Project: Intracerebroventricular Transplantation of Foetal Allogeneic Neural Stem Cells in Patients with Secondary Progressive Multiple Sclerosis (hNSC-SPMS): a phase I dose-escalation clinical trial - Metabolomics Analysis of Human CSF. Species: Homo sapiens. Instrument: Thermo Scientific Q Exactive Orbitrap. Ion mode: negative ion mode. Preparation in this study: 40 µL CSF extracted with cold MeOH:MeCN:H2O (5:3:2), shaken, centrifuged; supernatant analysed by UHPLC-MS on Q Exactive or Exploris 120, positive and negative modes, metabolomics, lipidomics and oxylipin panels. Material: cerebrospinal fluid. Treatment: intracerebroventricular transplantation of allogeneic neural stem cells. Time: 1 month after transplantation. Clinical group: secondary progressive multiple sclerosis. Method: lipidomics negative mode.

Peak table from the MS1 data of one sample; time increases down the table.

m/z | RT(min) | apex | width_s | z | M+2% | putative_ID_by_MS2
672.9455 | 0.36 | 2.2e5 | 7 | - | - |
696.9899 | 0.36 | 2.1e5 | 6 | - | - |
567.0068 | 0.36 | 1.9e5 | 7 | - | - |
619.0206 | 0.36 | 1.9e5 | 6 | - | - |
903.0074 | 0.36 | 1.8e5 | 5 | - | - |
590.9681 | 0.36 | 1.6e5 | 6 | - | - |
648.9272 | 0.36 | 1.5e5 | 4 | - | - |
306.9373 | 0.36 | 1.4e5 | 7 | - | - |
778.9935 | 0.36 | 1.4e5 | 4 | - | - |
618.9371 | 0.36 | 1.3e5 | 4 | - | - |
754.9472 | 0.36 | 1.3e5 | 5 | - | - |
328.9847 | 0.39 | 8.8e5 | 8 | 1 | - |
225.0075 | 0.39 | 2.5e5 | 10 | - | - |
532.9836 | 0.39 | 2.4e5 | 6 | - | - |
450.9805 | 0.39 | 2.4e5 | 6 | - | - |
222.9366 | 0.39 | 2.0e5 | 8 | - | - |
368.9772 | 0.39 | 1.7e5 | 6 | - | - |
642.9818 | 0.39 | 1.6e5 | 5 | - | - |
246.9813 | 0.40 | 6.3e5 | 8 | 1 | - |
396.9719 | 0.40 | 1.9e5 | 7 | - | - |
560.9783 | 0.40 | 1.6e5 | 6 | - | - |
331.0004 | 0.40 | 1.5e5 | 9 | - | - |
141.0522 | 0.40 | 1.5e5 | 10 | - | - |
478.9751 | 0.40 | 1.4e5 | 6 | - | - |
286.9741 | 0.40 | 1.3e5 | 6 | - | - |
227.0411 | 0.41 | 1.3e5 | 6 | - | - |
261.0986 | 0.42 | 4.8e5 | 13 | 1 | 6 | C11H17O7-
365.0319 | 0.42 | 1.2e5 | 17 | 1 | 15 |
218.0237 | 0.43 | 1.6e5 | 6 | - | - |
283.0289 | 0.44 | 1.9e5 | 28 | - | - |
165.0400 | 0.51 | 3.9e6 | 10 | 1 | 7 |
149.0086 | 0.51 | 2.2e6 | 10 | 1 | 7 |
166.0396 | 0.51 | 4.1e5 | 10 | 1 | 4 |
150.0082 | 0.51 | 2.3e5 | 10 | 1 | - |
241.0389 | 0.54 | 2.0e5 | 13 | - | - |
162.8926 | 0.83 | 1.5e5 | 53 | - | - |
178.0979 | 0.86 | 1.5e5 | 66 | - | - |
222.6782 | 1.11 | 3.4e5 | 4 | - | - |
223.3758 | 1.12 | 4.9e5 | 4 | 1 | 10 |
222.6837 | 1.12 | 2.3e5 | 2 | - | - |
239.4455 | 1.12 | 1.6e5 | 4 | 1 | - |
226.0285 | 1.12 | 1.5e5 | 6 | - | - |
222.6779 | 1.26 | 1.5e5 | 2 | - | - |
223.3759 | 1.31 | 3.0e5 | 2 | - | - |
222.6835 | 1.31 | 1.3e5 | 2 | - | - |
222.6783 | 1.33 | 2.0e5 | 3 | - | - |
319.0337 | 1.36 | 1.3e5 | 6 | 1 | - |
317.0370 | 1.37 | 9.4e5 | 6 | - | - |
318.0363 | 1.37 | 1.9e5 | 6 | - | - |
331.0528 | 1.37 | 1.4e5 | 7 | 1 | 19 |
297.0472 | 1.40 | 1.9e6 | 9 | - | - |
298.0462 | 1.40 | 3.7e5 | 9 | - | - |
187.0091 | 1.42 | 1.7e5 | 107 | - | - |
473.2181 | 1.44 | 1.2e6 | 6 | - | - |
223.0279 | 1.45 | 1.4e8 | 6 | 1 | 11 |
240.0588 | 1.45 | 6.4e6 | 7 | 1 | 2 |
226.0242 | 1.45 | 1.1e6 | 7 | 1 | - |
227.0216 | 1.45 | 4.8e5 | 7 | - | - |
223.3763 | 1.45 | 3.8e5 | 7 | 1 | 11 |
321.0503 | 1.45 | 2.2e5 | 6 | 1 | - |
438.8303 | 1.45 | 1.7e5 | 6 | - | - |
167.0192 | 1.45 | 1.5e5 | 3 | - | - |
239.4460 | 1.45 | 1.3e5 | 8 | - | - |
239.0594 | 1.45 | 5.0e7 | 7 | - | - |
241.0564 | 1.45 | 5.1e6 | 7 | 1 | 3 |
321.0621 | 1.45 | 1.3e5 | 6 | - | - |
242.0554 | 1.46 | 4.2e5 | 7 | 1 | - |
222.6777 | 1.46 | 3.1e5 | 6 | - | - |
202.0256 | 1.46 | 2.5e5 | 105 | - | - |
299.0438 | 1.46 | 2.4e5 | 17 | 1 | - |
158.9744 | 1.46 | 1.3e5 | 5 | - | - |
283.0858 | 1.46 | 1.2e5 | 8 | - | - |
222.6831 | 1.50 | 2.0e5 | 3 | - | - |
203.0226 | 1.50 | 3.4e5 | 119 | 1 | - |
141.0159 | 1.53 | 2.0e5 | 29 | - | - |
225.0074 | 1.58 | 3.5e5 | 21 | - | - |
313.0787 | 1.68 | 9.9e6 | 5 | 1 | 14 |
298.0472 | 1.68 | 1.9e6 | 5 | - | - |
315.0583 | 1.68 | 4.0e5 | 7 | - | - |
331.0529 | 1.68 | 2.8e5 | 5 | 1 | 16 |
316.0748 | 1.68 | 1.9e5 | 5 | 1 | - |
473.2183 | 1.73 | 1.8e6 | 5 | 1 | 5 |
299.0809 | 1.78 | 4.7e6 | 5 | - | - |
300.0804 | 1.78 | 7.0e5 | 5 | 1 | 6 |
285.0654 | 1.78 | 4.8e5 | 5 | - | - |
301.0776 | 1.78 | 4.6e5 | 5 | 1 | 4 |
167.0193 | 1.78 | 2.6e5 | 6 | - | - |
265.1481 | 1.83 | 1.8e5 | 7 | 1 | - |
297.1531 | 1.87 | 1.7e5 | 13 | - | - |
301.0059 | 1.88 | 1.3e5 | 7 | - | - |
359.0478 | 1.90 | 2.0e5 | 6 | 1 | 15 |
371.0661 | 1.91 | 1.2e6 | 11 | 1 | 19 |
150.0081 | 1.98 | 2.3e6 | 4 | 1 | 4 |
151.0053 | 1.98 | 1.6e6 | 4 | 1 | - |
339.2002 | 1.98 | 2.5e5 | 5 | 1 | - |
165.2615 | 1.98 | 1.9e5 | 2 | - | - |
141.0158 | 1.98 | 1.5e5 | 3 | - | - |
149.1986 | 1.98 | 1.5e5 | 2 | - | - |
423.0740 | 1.98 | 1.4e5 | 3 | 1 | 49 |
164.8169 | 1.98 | 1.4e5 | 2 | - | - |
150.9878 | 1.98 | 2.1e5 | 3 | - | - |
167.0437 | 1.98 | 1.7e5 | 4 | - | - |
599.0605 | 2.00 | 5.1e5 | 3 | 1 | 27 |
316.0743 | 2.00 | 3.6e5 | 6 | 1 | - |
135.0471 | 2.00 | 1.5e5 | 6 | 1 | - |
389.0767 | 2.01 | 3.7e7 | 4 | 1 | 18 |
313.0787 | 2.01 | 1.8e7 | 6 | 1 | 13 |
297.0472 | 2.01 | 1.5e7 | 6 | - | - |
298.0467 | 2.01 | 3.1e6 | 6 | - | - |
299.0439 | 2.01 | 2.1e6 | 5 | 1 | 5 |
449.0978 | 2.01 | 1.6e6 | 4 | 1 | 21 |
435.0820 | 2.01 | 1.6e6 | 4 | 1 | 20 |
425.0534 | 2.01 | 1.3e6 | 4 | - | - |
449.0436 | 2.01 | 9.4e5 | 3 | 1 | 18 |
317.0370 | 2.01 | 8.6e5 | 4 | - | - |
427.0500 | 2.01 | 6.4e5 | 4 | - | - |
671.1001 | 2.01 | 4.7e5 | 3 | 1 | 35 |
393.0698 | 2.01 | 3.8e5 | 3 | 1 | 46 |
521.0830 | 2.01 | 2.5e5 | 3 | 1 | 26 |
471.0803 | 2.01 | 2.5e5 | 4 | 1 | 23 |
318.0362 | 2.01 | 1.6e5 | 4 | - | - |
505.0519 | 2.01 | 1.5e5 | 3 | 1 | 35 |
311.1690 | 2.03 | 4.8e5 | 10 | 1 | 6 |
205.1593 | 2.04 | 2.3e5 | 4 | 1 | - |
141.0158 | 2.05 | 1.4e5 | 2 | - | - |
199.1698 | 2.09 | 1.7e5 | 33 | - | - |
325.1845 | 2.15 | 4.5e5 | 7 | 1 | - |
403.0922 | 2.18 | 3.7e6 | 4 | 1 | 16 |
361.2599 | 2.18 | 2.0e5 | 3 | 1 | - |
158.9745 | 2.20 | 2.4e5 | 40 | - | - |
223.3756 | 2.22 | 7.9e5 | 3 | 1 | - |
222.6787 | 2.22 | 7.3e5 | 3 | - | - |
321.0504 | 2.22 | 3.4e5 | 4 | 1 | 25 |
238.6718 | 2.22 | 2.2e5 | 3 | - | - |
164.8174 | 2.22 | 1.6e5 | 3 | - | - |
227.0286 | 2.22 | 1.5e5 | 5 | - | - |
149.1982 | 2.22 | 1.4e5 | 3 | - | - |
432.0328 | 2.22 | 1.4e5 | 6 | - | - |
497.0932 | 2.23 | 3.2e5 | 5 | - | - |
243.0533 | 2.23 | 1.8e5 | 4 | - | - |
376.0421 | 2.23 | 1.6e5 | 27 | - | - |
239.4452 | 2.24 | 2.3e5 | 3 | - | - |
373.0995 | 2.24 | 2.0e5 | 7 | 1 | - |
165.2613 | 2.24 | 1.8e5 | 4 | - | - |
222.6839 | 2.24 | 1.7e5 | 4 | - | - |
389.8785 | 2.24 | 1.3e5 | 3 | - | - |
166.0864 | 2.25 | 2.4e5 | 91 | - | - |
283.1665 | 2.25 | 1.3e5 | 18 | - | - |
433.3170 | 2.26 | 1.6e5 | 12 | 1 | - |
339.2000 | 2.27 | 3.3e5 | 6 | 1 | 6 |
388.0974 | 2.28 | 1.3e5 | 7 | - | - |
449.0616 | 2.29 | 2.5e5 | 4 | 1 | - |
141.0158 | 2.30 | 1.7e5 | 8 | - | - |
493.0700 | 2.30 | 1.3e5 | 3 | - | - |
225.0614 | 2.30 | 1.2e5 | 5 | - | - |
165.0399 | 2.31 | 6.3e7 | 5 | 1 | 7 |
149.0085 | 2.31 | 4.5e7 | 5 | 1 | 7 |
166.0395 | 2.31 | 6.5e6 | 5 | 1 | 4 |
150.0081 | 2.31 | 4.7e6 | 5 | 1 | 4 |
209.0666 | 2.31 | 1.8e6 | 6 | 1 | 7 |
150.9878 | 2.31 | 3.8e5 | 5 | - | - |
167.0192 | 2.31 | 3.5e5 | 5 | - | - |
165.2616 | 2.31 | 3.3e5 | 3 | 1 | 8 |
210.0660 | 2.31 | 1.8e5 | 6 | - | - |
469.0875 | 2.31 | 1.7e5 | 5 | - | - |
164.8204 | 2.31 | 1.6e5 | 4 | - | - |
247.0439 | 2.31 | 1.6e5 | 4 | - | - |
423.0739 | 2.31 | 1.2e5 | 5 | 1 | - |
373.0453 | 2.32 | 4.4e6 | 28 | 1 | 18 |
164.8168 | 2.32 | 1.9e5 | 5 | - | - |
389.8788 | 2.33 | 2.2e5 | 4 | 1 | - |
388.2699 | 2.33 | 2.1e5 | 3 | 1 | - |
319.0335 | 2.33 | 1.9e5 | 6 | - | - |
226.9866 | 2.33 | 1.7e5 | 5 | - | - |
389.0767 | 2.34 | 7.4e7 | 6 | 1 | 18 |
449.0435 | 2.34 | 5.7e6 | 4 | 1 | 22 |
449.0977 | 2.34 | 3.6e6 | 6 | 1 | 18 |
435.0820 | 2.34 | 3.1e6 | 8 | 1 | 17 |
599.0605 | 2.34 | 2.5e6 | 4 | 1 | 35 |
671.1002 | 2.34 | 2.3e6 | 3 | 1 | 45 |
425.0534 | 2.34 | 2.1e6 | 6 | 1 | 49 |
317.0370 | 2.34 | 1.4e6 | 6 | - | - |
377.0040 | 2.34 | 9.6e5 | 4 | 1 | 16 |
393.0700 | 2.34 | 7.3e5 | 5 | 1 | - |
471.0802 | 2.34 | 4.7e5 | 5 | 1 | 18 |
433.0664 | 2.34 | 4.5e5 | 6 | 1 | - |
304.9645 | 2.34 | 4.1e5 | 4 | - | - |
452.0725 | 2.34 | 3.4e5 | 14 | 1 | - |
318.0362 | 2.34 | 2.8e5 | 6 | - | - |
359.0843 | 2.34 | 2.8e5 | 13 | 1 | - |
743.1401 | 2.34 | 2.7e5 | 4 | 1 | 48 |
531.0459 | 2.34 | 2.2e5 | 3 | 1 | - |
457.0642 | 2.34 | 1.8e5 | 5 | 1 | 24 |
375.0251 | 2.34 | 1.6e5 | 14 | 1 | 22 |
581.0490 | 2.34 | 1.5e5 | 5 | 1 | 63 |
437.0251 | 2.34 | 1.3e5 | 4 | - | - |
232.9243 | 2.34 | 1.2e5 | 4 | - | - |
471.0662 | 2.34 | 1.2e5 | 4 | - | - |
507.0307 | 2.34 | 1.2e5 | 5 | 1 | - |
347.0114 | 2.34 | 1.2e5 | 7 | - | - |
509.0645 | 2.35 | 3.3e5 | 4 | 1 | 23 |
419.0506 | 2.35 | 2.8e5 | 5 | 1 | 18 |
431.3017 | 2.35 | 2.0e5 | 11 | 1 | - |
576.0704 | 2.35 | 1.2e5 | 3 | - | - |
645.3172 | 2.36 | 4.3e5 | 4 | 1 | 29 |
337.2364 | 2.36 | 1.8e5 | 5 | 1 | - |
141.0158 | 2.36 | 1.6e5 | 6 | - | - |
255.2329 | 2.37 | 9.4e6 | 5 | 1 | 1 |
429.0464 | 2.37 | 1.5e5 | 7 | - | - |
695.3124 | 2.40 | 6.2e5 | 3 | 1 | - |
223.3760 | 2.41 | 1.2e6 | 4 | - | - |
222.6779 | 2.41 | 8.7e5 | 3 | 1 | - |
205.1591 | 2.41 | 5.4e5 | 4 | 1 | - |
239.4458 | 2.41 | 4.3e5 | 4 | - | - |
238.6711 | 2.41 | 3.1e5 | 3 | - | - |
223.6761 | 2.41 | 1.5e5 | 3 | - | - |
225.3776 | 2.41 | 1.4e5 | 6 | - | - |
222.9322 | 2.41 | 1.3e5 | 2 | - | - |
313.0786 | 2.43 | 1.6e7 | 5 | - | - |
240.0588 | 2.43 | 1.0e7 | 14 | - | - |
241.0564 | 2.43 | 8.6e6 | 13 | - | - |
314.0779 | 2.43 | 3.0e6 | 5 | - | - |
315.0752 | 2.43 | 2.2e6 | 5 | - | - |
389.2910 | 2.43 | 1.0e6 | 5 | 1 | - |
581.1405 | 2.43 | 8.1e5 | 5 | 1 | 32 |
242.0556 | 2.43 | 6.5e5 | 14 | - | - |
243.0532 | 2.43 | 2.9e5 | 14 | - | - |
335.5732 | 2.43 | 1.4e5 | 14 | - | - |
321.0625 | 2.43 | 1.3e5 | 11 | - | - |
571.1116 | 2.44 | 6.2e5 | 8 | 1 | 73 |
281.2489 | 2.44 | 3.4e5 | 8 | 1 | - |
395.0690 | 2.44 | 2.6e5 | 4 | 1 | 36 |
222.9365 | 2.44 | 2.0e5 | 3 | - | - |
206.9962 | 2.44 | 1.8e5 | 13 | - | - |
224.0281 | 2.45 | 4.1e7 | 12 | - | - |
227.2013 | 2.46 | 6.9e5 | 7 | 1 | - |
463.0592 | 2.46 | 6.2e5 | 6 | 1 | 23 |
242.0611 | 2.47 | 2.6e5 | 14 | - | - |
636.0368 | 2.48 | 1.4e5 | 5 | - | - |
524.0620 | 2.50 | 2.0e5 | 13 | - | - |
662.0560 | 2.50 | 1.5e5 | 4 | - | - |
525.0599 | 2.50 | 1.5e5 | 5 | - | - |
450.0617 | 2.50 | 1.3e5 | 13 | - | - |
493.0694 | 2.51 | 1.3e5 | 4 | - | - |
403.0922 | 2.52 | 1.0e7 | 3 | 1 | 16 |
387.0612 | 2.52 | 4.2e5 | 11 | 1 | - |
331.0528 | 2.52 | 2.2e5 | 4 | - | - |
567.0885 | 2.52 | 1.8e5 | 3 | - | - |
225.0250 | 2.53 | 2.8e7 | 13 | 1 | 4 |
226.0242 | 2.53 | 2.2e6 | 17 | 1 | - |
241.0628 | 2.53 | 1.2e6 | 13 | - | - |
223.3755 | 2.53 | 1.2e6 | 4 | 1 | - |
321.0503 | 2.53 | 5.1e5 | 11 | 1 | 20 |
361.2599 | 2.53 | 2.9e5 | 8 | 1 | - |
447.1185 | 2.53 | 1.3e5 | 14 | - | - |
242.0385 | 2.53 | 1.2e5 | 6 | - | - |
223.0279 | 2.55 | 2.7e8 | 13 | - | - |
239.0594 | 2.55 | 8.3e7 | 14 | - | - |
222.6783 | 2.55 | 9.2e5 | 4 | - | - |
241.0391 | 2.55 | 7.2e5 | 24 | - | - |
460.0780 | 2.55 | 5.7e5 | 3 | - | - |
817.1772 | 2.55 | 5.6e5 | 4 | - | - |
865.2155 | 2.55 | 4.3e5 | 3 | - | - |
301.0057 | 2.55 | 3.9e5 | 16 | - | - |
438.8295 | 2.55 | 3.4e5 | 14 | - | - |
283.0858 | 2.55 | 3.2e5 | 13 | - | - |
228.9658 | 2.55 | 1.6e5 | 14 | - | - |
923.2403 | 2.57 | 1.8e7 | 5 | - | - |
926.2394 | 2.57 | 7.9e6 | 5 | 1 | - |
929.2376 | 2.57 | 6.6e5 | 5 | - | - |
595.1210 | 2.57 | 6.3e5 | 4 | - | - |
745.1391 | 2.57 | 6.2e5 | 5 | 1 | - |
816.1793 | 2.57 | 4.6e5 | 4 | - | - |
833.1890 | 2.57 | 2.7e5 | 5 | - | - |
499.0719 | 2.57 | 2.0e5 | 10 | - | - |
524.1122 | 2.58 | 2.3e5 | 15 | - | - |
141.0158 | 2.58 | 2.3e5 | 20 | - | - |
849.2203 | 2.58 | 1.6e5 | 7 | - | - |
222.9332 | 2.58 | 1.5e5 | 8 | - | - |
433.0117 | 2.58 | 1.3e5 | 38 | - | - |
150.0080 | 2.59 | 1.2e6 | 5 | - | - |
745.3878 | 2.59 | 3.1e5 | 3 | 1 | 35 |
343.0529 | 2.59 | 2.2e5 | 9 | - | - |
223.1190 | 2.59 | 1.7e5 | 8 | - | - |
1135.2199 | 2.59 | 1.4e5 | 3 | - | - |
735.0960 | 2.59 | 1.4e5 | 6 | - | - |
283.2643 | 2.60 | 6.4e6 | 5 | 1 | 2 |
645.1303 | 2.60 | 4.4e5 | 6 | - | - |
656.1602 | 2.60 | 4.0e5 | 5 | - | - |
647.1294 | 2.60 | 3.8e5 | 3 | 1 | - |
672.1490 | 2.60 | 1.5e5 | 5 | - | - |
253.2171 | 2.60 | 1.4e5 | 11 | - | - |
225.0073 | 2.61 | 1.2e6 | 19 | - | - |
387.0975 | 2.61 | 9.0e5 | 5 | 1 | - |
241.2169 | 2.61 | 3.7e5 | 35 | 1 | - |
135.0470 | 2.61 | 2.1e5 | 6 | - | - |
598.0812 | 2.61 | 1.5e5 | 14 | - | - |
226.0067 | 2.62 | 1.7e5 | 26 | - | - |
227.0038 | 2.63 | 1.4e5 | 17 | - | - |
447.0643 | 2.64 | 1.7e6 | 19 | 1 | 21 |
507.0861 | 2.64 | 5.8e5 | 5 | 1 | 26 |
493.0690 | 2.64 | 1.5e5 | 5 | 1 | - |
417.3228 | 2.64 | 1.5e5 | 5 | - | - |
223.3789 | 2.65 | 3.1e5 | 6 | - | - |
158.9744 | 2.65 | 3.1e5 | 18 | - | - |
222.6828 | 2.65 | 3.0e5 | 4 | - | - |
579.0672 | 2.66 | 1.8e5 | 11 | 1 | - |
1002.2170 | 2.66 | 1.3e5 | 4 | 1 | - |
449.0437 | 2.67 | 7.0e6 | 7 | 1 | 20 |
602.0891 | 2.67 | 6.8e5 | 6 | - | - |
509.0643 | 2.67 | 4.8e5 | 9 | - | - |
623.1257 | 2.67 | 2.2e5 | 6 | 1 | - |
699.0766 | 2.67 | 1.5e5 | 3 | - | - |
893.1564 | 2.67 | 1.5e5 | 4 | 1 | 91 |
437.0254 | 2.67 | 1.5e5 | 9 | 1 | - |
232.9242 | 2.67 | 1.3e5 | 9 | - | - |
1001.2156 | 2.67 | 1.2e5 | 8 | - | - |
575.0701 | 2.68 | 9.3e5 | 6 | 1 | 63 |
166.0864 | 2.68 | 1.7e5 | 19 | - | - |
603.0883 | 2.71 | 3.8e5 | 6 | 1 | 29 |
510.0658 | 2.71 | 2.0e5 | 5 | - | - |
998.2593 | 2.71 | 1.6e5 | 7 | 1 | 71 |
595.1561 | 2.71 | 1.4e5 | 7 | 1 | - |
695.3124 | 2.71 | 1.3e6 | 4 | 1 | - |
377.0037 | 2.71 | 1.2e6 | 8 | 1 | 17 |
304.9644 | 2.71 | 6.1e5 | 6 | - | - |
597.0803 | 2.71 | 2.8e5 | 18 | - | - |
347.0113 | 2.71 | 2.7e5 | 8 | - | - |
420.0522 | 2.71 | 1.6e5 | 13 | - | - |
453.0372 | 2.71 | 1.4e5 | 10 | - | - |
313.0787 | 2.74 | 2.9e7 | 22 | - | - |
297.0472 | 2.74 | 2.2e7 | 18 | - | - |
299.0439 | 2.74 | 3.1e6 | 22 | 1 | 4 |
311.0994 | 2.74 | 1.8e6 | 7 | - | - |
571.1116 | 2.74 | 8.1e5 | 8 | 1 | 56 |
1075.2561 | 2.74 | 6.3e5 | 17 | - | - |
357.0139 | 2.74 | 5.8e5 | 18 | 1 | 26 |
135.0471 | 2.74 | 3.5e5 | 13 | - | - |
221.0486 | 2.74 | 2.3e5 | 25 | - | - |
159.9458 | 2.74 | 1.7e5 | 16 | - | - |
238.6712 | 2.74 | 1.3e5 | 8 | - | - |
677.1281 | 2.74 | 1.2e5 | 4 | - | - |
255.2329 | 2.76 | 1.4e7 | 6 | 1 | 2 |
298.0462 | 2.76 | 4.1e6 | 17 | - | - |
223.3763 | 2.76 | 9.2e5 | 6 | - | - |
581.1404 | 2.76 | 6.5e5 | 10 | 1 | 51 |
222.6829 | 2.76 | 5.9e5 | 5 | - | - |
395.0687 | 2.76 | 4.8e5 | 10 | 1 | - |
717.3573 | 2.76 | 4.4e5 | 7 | 1 | 51 |
222.6778 | 2.76 | 4.3e5 | 8 | - | - |
431.0332 | 2.76 | 4.2e5 | 27 | 1 | - |
315.0585 | 2.76 | 3.8e5 | 16 | - | - |
337.2364 | 2.76 | 3.6e5 | 5 | - | - |
460.0916 | 2.76 | 3.2e5 | 9 | - | - |
312.0988 | 2.76 | 3.1e5 | 10 | - | - |
729.1784 | 2.76 | 3.1e5 | 3 | 1 | - |
239.4457 | 2.76 | 2.5e5 | 7 | - | - |
317.0722 | 2.76 | 2.1e5 | 9 | - | - |
583.0482 | 2.76 | 1.8e5 | 16 | - | - |
238.6761 | 2.76 | 1.6e5 | 9 | - | - |
243.0356 | 2.76 | 1.3e5 | 7 | - | - |
599.0603 | 2.77 | 1.8e6 | 10 | 1 | 35 |
635.0369 | 2.77 | 1.2e6 | 5 | 1 | 66 |
463.0607 | 2.77 | 9.8e5 | 7 | 1 | 22 |
300.0255 | 2.77 | 4.5e5 | 19 | - | - |
509.0098 | 2.77 | 4.3e5 | 6 | 1 | 33 |
460.0770 | 2.77 | 3.9e5 | 5 | - | - |
1135.2220 | 2.77 | 3.3e5 | 13 | - | - |
662.0555 | 2.77 | 2.9e5 | 6 | 1 | 51 |
759.0433 | 2.77 | 1.5e5 | 5 | - | - |
389.2911 | 2.78 | 1.9e6 | 5 | 1 | 6 |
301.0232 | 2.78 | 3.9e5 | 15 | - | - |
1062.1840 | 2.78 | 1.4e5 | 4 | - | - |
281.2487 | 2.80 | 5.8e5 | 7 | 1 | - |
311.2957 | 2.80 | 1.6e5 | 9 | - | - |
299.0266 | 2.81 | 2.3e6 | 43 | - | - |
523.0614 | 2.81 | 5.5e5 | 17 | 1 | 35 |
983.2064 | 2.84 | 2.2e5 | 4 | 1 | 50 |
613.0756 | 2.84 | 1.4e5 | 15 | - | - |
596.0998 | 2.84 | 5.7e5 | 4 | - | - |
242.1759 | 2.84 | 2.1e5 | 12 | - | - |
460.0925 | 2.86 | 4.2e5 | 6 | - | - |
269.2487 | 2.86 | 3.3e5 | 10 | - | - |
905.2294 | 2.86 | 2.6e5 | 8 | 1 | 85 |
461.3887 | 2.86 | 2.3e5 | 8 | 1 | - |
536.0983 | 2.86 | 2.1e5 | 5 | - | - |
598.0801 | 2.86 | 1.6e5 | 9 | - | - |
461.1163 | 2.88 | 4.2e8 | 10 | 1 | 27 |
923.2401 | 2.88 | 4.0e7 | 5 | 1 | 77 |
521.1370 | 2.88 | 2.7e7 | 9 | 1 | 25 |
389.0767 | 2.88 | 1.6e7 | 10 | 1 | 18 |
465.1096 | 2.88 | 8.5e6 | 10 | 1 | 4 |
371.0660 | 2.88 | 4.6e6 | 13 | 1 | 17 |
593.1226 | 2.88 | 4.1e6 | 6 | 1 | 33 |
743.1397 | 2.88 | 2.9e6 | 6 | 1 | 53 |
497.0927 | 2.88 | 2.6e6 | 11 | 1 | 56 |
815.1793 | 2.88 | 1.6e6 | 6 | - | - |
543.1212 | 2.88 | 1.2e6 | 10 | 1 | 27 |
683.1731 | 2.88 | 7.0e5 | 5 | 1 | 41 |
833.1895 | 2.88 | 5.1e5 | 5 | 1 | 62 |
